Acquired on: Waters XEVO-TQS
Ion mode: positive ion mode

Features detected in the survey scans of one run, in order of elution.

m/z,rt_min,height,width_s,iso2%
315.978,9.07,4.2e7,10,-
315.852,9.07,4.2e7,12,-
315.789,9.07,4.1e7,10,-
316.230,9.07,4.1e7,10,-
316.293,9.07,3.9e7,10,-
315.726,9.07,3.8e7,10,-
315.600,9.07,3.7e7,8,-
316.356,9.07,3.6e7,10,-
288.250,9.07,3.6e7,12,-
287.935,9.07,3.4e7,12,-
315.663,9.07,3.4e7,10,-
288.187,9.07,3.3e7,12,-
288.061,9.07,3.3e7,16,-
288.313,9.07,3.1e7,14,-
287.809,9.07,3.0e7,12,-
287.746,9.07,3.0e7,12,-
305.643,9.07,2.9e7,203,-
288.376,9.07,2.8e7,12,-
287.683,9.07,2.8e7,12,-
302.114,9.07,2.7e7,14,-
315.537,9.07,2.7e7,8,-
301.925,9.07,2.6e7,10,-
302.051,9.07,2.6e7,10,-
301.988,9.07,2.6e7,36,-
302.177,9.07,2.5e7,34,-
302.303,9.07,2.5e7,12,-
302.366,9.07,2.5e7,10,-
302.240,9.07,2.4e7,10,-
301.673,9.07,2.4e7,8,-
301.799,9.07,2.4e7,8,-
287.557,9.07,2.3e7,12,-
326.438,9.07,2.3e7,205,-
301.862,9.07,2.3e7,10,-
287.620,9.07,2.3e7,12,-
245.272,9.07,2.1e7,8,-
301.736,9.07,2.0e7,10,-
362.735,9.07,1.8e7,122,-
387.814,9.07,1.6e7,124,-
411.191,9.07,1.5e7,12,-
327.132,9.11,1.9e7,215,-
333.748,9.14,1.3e8,203,-
333.811,9.14,1.0e8,203,-
334.315,9.14,8.3e7,207,-
334.126,9.14,8.1e7,199,-
333.937,9.14,8.0e7,199,-
298.963,9.14,3.4e7,14,-
299.026,9.14,3.4e7,20,-
298.774,9.14,3.3e7,18,-
298.837,9.14,3.3e7,18,-
298.900,9.14,3.3e7,20,-
299.215,9.14,3.3e7,16,-
299.152,9.14,3.1e7,18,-
299.089,9.14,3.1e7,16,-
298.711,9.14,3.1e7,14,-
298.648,9.14,2.9e7,18,-
299.278,9.14,2.8e7,16,-
299.341,9.14,2.6e7,16,-
298.585,9.14,2.5e7,12,-
298.522,9.14,2.4e7,12,-
326.690,9.14,2.2e7,209,-
327.258,9.14,1.9e7,201,-
458.323,9.17,1.3e8,199,-
458.071,9.17,1.3e8,197,-
458.575,9.17,1.2e8,201,-
458.008,9.17,1.2e8,195,-
457.882,9.17,1.1e8,199,-
457.819,9.17,9.6e7,195,-
333.874,9.17,8.7e7,203,-
334.000,9.17,7.7e7,199,-
334.441,9.17,7.7e7,209,-
334.504,9.17,7.1e7,209,-
334.567,9.17,5.9e7,201,-
457.693,9.17,4.0e7,180,-
261.215,9.17,3.4e7,58,-
261.342,9.17,3.2e7,64,-
287.998,9.17,3.1e7,12,-
260.900,9.17,3.0e7,64,-
261.405,9.17,2.6e7,52,-
260.585,9.17,2.4e7,52,-
327.006,9.17,2.1e7,203,-
326.375,9.17,2.0e7,162,-
326.880,9.17,2.0e7,209,-
325.997,9.17,1.7e7,130,-
260.522,9.17,1.6e7,46,-
374.455,9.17,1.4e7,62,-
373.888,9.17,1.4e7,80,-
374.014,9.17,1.3e7,72,-
331.606,9.21,1.3e8,251,-
458.701,9.21,8.7e7,199,-
458.764,9.21,7.3e7,195,-
459.520,9.21,5.1e7,193,-
459.457,9.21,5.1e7,195,-
459.394,9.21,5.0e7,195,-
326.501,9.21,2.7e7,203,-
326.564,9.21,2.6e7,213,-
326.123,9.21,1.8e7,136,-
326.186,9.21,1.8e7,140,-
326.060,9.21,1.7e7,130,-
239.726,9.21,1.7e7,150,-
325.934,9.21,1.7e7,124,-
374.266,9.21,1.6e7,74,-
459.835,9.21,1.5e7,134,-
374.329,9.21,1.4e7,82,-
376.598,9.21,1.4e7,24,-
325.871,9.21,1.4e7,124,-
374.140,9.21,1.4e7,76,-
374.203,9.21,1.4e7,74,-
362.420,9.24,4.9e7,207,-
273.000,9.24,2.0e7,32,-
273.126,9.24,2.0e7,36,-
273.252,9.24,2.0e7,32,-
154.203,9.24,1.9e7,8,-
273.063,9.24,1.9e7,34,-
153.951,9.24,1.8e7,10,-
272.874,9.24,1.8e7,36,-
326.312,9.24,1.8e7,152,-
154.014,9.24,1.7e7,10,-
154.140,9.24,1.7e7,10,-
154.077,9.24,1.7e7,10,-
272.748,9.24,1.6e7,32,-
154.266,9.24,1.6e7,8,-
345.973,9.24,1.3e7,124,-
488.252,9.24,1.2e7,94,-
272.559,9.24,1.2e7,12,-
361.664,9.28,1.3e8,217,-
317.931,9.28,2.2e7,30,-
357.190,9.28,2.1e7,20,-
356.938,9.28,2.1e7,14,-
357.064,9.28,2.1e7,20,-
317.868,9.28,2.1e7,32,-
357.253,9.28,2.1e7,22,-
318.435,9.28,2.0e7,30,-
357.001,9.28,2.0e7,22,-
317.805,9.28,2.0e7,26,-
273.189,9.28,1.9e7,32,-
357.316,9.28,1.9e7,14,-
318.498,9.28,1.8e7,42,-
272.937,9.28,1.7e7,36,-
356.748,9.28,1.6e7,14,-
273.315,9.28,1.6e7,34,-
356.812,9.28,1.6e7,20,-
356.622,9.28,1.5e7,14,-
356.559,9.28,1.4e7,8,-
319.192,9.28,1.4e7,62,-
318.814,9.28,1.3e7,70,-
319.003,9.28,1.3e7,80,-
318.751,9.28,1.3e7,92,-
488.126,9.28,1.2e7,96,-
417.051,9.31,5.4e7,10,-
417.241,9.31,5.2e7,10,-
416.988,9.31,5.1e7,10,-
417.177,9.31,5.0e7,10,-
416.925,9.31,4.9e7,10,-
417.114,9.31,4.8e7,10,-
417.304,9.31,4.8e7,10,-
416.862,9.31,4.7e7,10,-
416.799,9.31,4.4e7,10,-
416.736,9.31,4.3e7,10,-
417.366,9.31,4.2e7,10,-
416.673,9.31,4.0e7,10,-
416.610,9.31,3.9e7,10,-
416.547,9.31,3.6e7,10,-
416.484,9.31,2.9e7,8,-
240.230,9.31,2.6e7,191,-
272.811,9.31,1.8e7,32,-
356.875,9.31,1.7e7,14,-
273.378,9.31,1.6e7,12,-
272.685,9.31,1.5e7,14,-
374.077,9.31,1.4e7,74,-
272.622,9.31,1.3e7,14,-
374.392,9.31,1.3e7,70,-
268.274,9.31,1.2e7,132,-
268.211,9.31,1.2e7,126,-
267.959,9.31,1.2e7,136,-
457.630,9.31,1.1e7,42,-
487.307,9.34,3.2e7,184,-
240.167,9.34,2.4e7,193,-
239.915,9.34,2.3e7,193,-
373.951,9.34,1.4e7,66,-
416.421,9.34,1.3e7,20,-
281.949,9.34,1.1e7,100,-
458.134,9.38,1.3e8,201,-
327.069,9.38,2.2e7,209,-
326.753,9.38,2.0e7,201,-
326.249,9.38,2.0e7,134,-
225.168,9.38,1.7e7,10,-
225.357,9.38,1.5e7,8,-
325.745,9.38,1.3e7,74,-
488.567,9.38,1.1e7,84,-
458.197,9.41,1.3e8,201,-
459.331,9.41,5.0e7,195,-
239.978,9.41,2.3e7,191,-
326.627,9.41,2.3e7,215,-
225.042,9.41,1.8e7,10,-
225.105,9.41,1.8e7,10,-
225.231,9.41,1.7e7,10,-
224.790,9.41,1.7e7,10,-
224.979,9.41,1.7e7,10,-
224.853,9.41,1.6e7,8,-
225.294,9.41,1.6e7,10,-
